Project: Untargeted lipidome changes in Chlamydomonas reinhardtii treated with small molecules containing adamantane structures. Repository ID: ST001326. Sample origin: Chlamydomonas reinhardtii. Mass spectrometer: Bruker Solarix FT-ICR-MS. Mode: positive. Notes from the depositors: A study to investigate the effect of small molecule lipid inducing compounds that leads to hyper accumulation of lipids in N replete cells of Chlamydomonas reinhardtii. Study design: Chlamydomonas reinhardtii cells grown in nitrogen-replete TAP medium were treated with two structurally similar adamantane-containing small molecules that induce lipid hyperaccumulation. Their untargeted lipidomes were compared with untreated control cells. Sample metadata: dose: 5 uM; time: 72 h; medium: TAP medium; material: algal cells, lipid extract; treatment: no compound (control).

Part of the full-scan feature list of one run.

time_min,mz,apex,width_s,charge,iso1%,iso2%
22.26,647.121,2.0e6,7,-,-,-
22.27,1932.339,5.1e6,30,-,-,-
22.27,700.454,3.1e6,15,1,44,-
22.27,380.243,2.2e6,11,2,48,-
22.28,761.499,6.6e6,8,-,-,-
22.28,1510.789,2.3e6,7,-,-,-
22.28,572.402,2.0e6,11,-,-,-
22.29,572.463,2.4e6,10,-,-,-
22.29,920.492,1.9e6,5,-,-,-
22.31,700.475,2.4e6,12,1,47,-
22.34,1672.465,3.1e6,9,1,97,53
22.35,1673.009,8.1e6,9,1,98,57
22.35,930.328,3.8e6,3,1,65,-
22.35,799.570,1.9e6,7,-,-,-
22.35,921.469,1.7e6,5,-,-,-
22.36,920.533,2.8e6,19,1,59,-
22.37,646.743,2.1e6,5,-,-,-
22.37,700.497,2.1e6,19,1,57,-
22.37,647.213,1.8e6,5,-,-,-
22.38,766.359,2.7e6,4,1,49,-
22.38,920.502,2.5e6,5,-,-,-
22.38,465.344,2.4e6,11,-,-,-
22.41,1843.089,7.9e6,8,1,106,63
22.41,1103.525,4.3e6,12,1,74,43
22.41,727.464,3.9e6,4,1,28,-
22.41,1842.868,3.8e6,4,-,-,-
22.41,810.492,3.6e6,9,-,-,-
22.41,1680.505,2.3e6,13,-,-,-
22.41,1842.431,2.1e6,7,1,114,-
22.41,647.230,2.0e6,7,-,-,-
22.41,1676.016,1.9e6,5,-,-,-
22.41,1723.026,1.8e6,8,1,92,58
22.41,936.470,1.7e6,16,-,-,-
22.42,930.362,8.3e6,11,1,59,20
22.42,310.186,3.7e6,10,3,49,-
22.42,1040.600,1.8e6,10,1,96,-
22.42,232.644,1.8e6,10,-,-,-
22.42,741.492,1.7e6,3,-,-,-
22.43,465.297,8.4e6,9,2,47,-
22.43,810.519,3.8e6,13,1,44,-
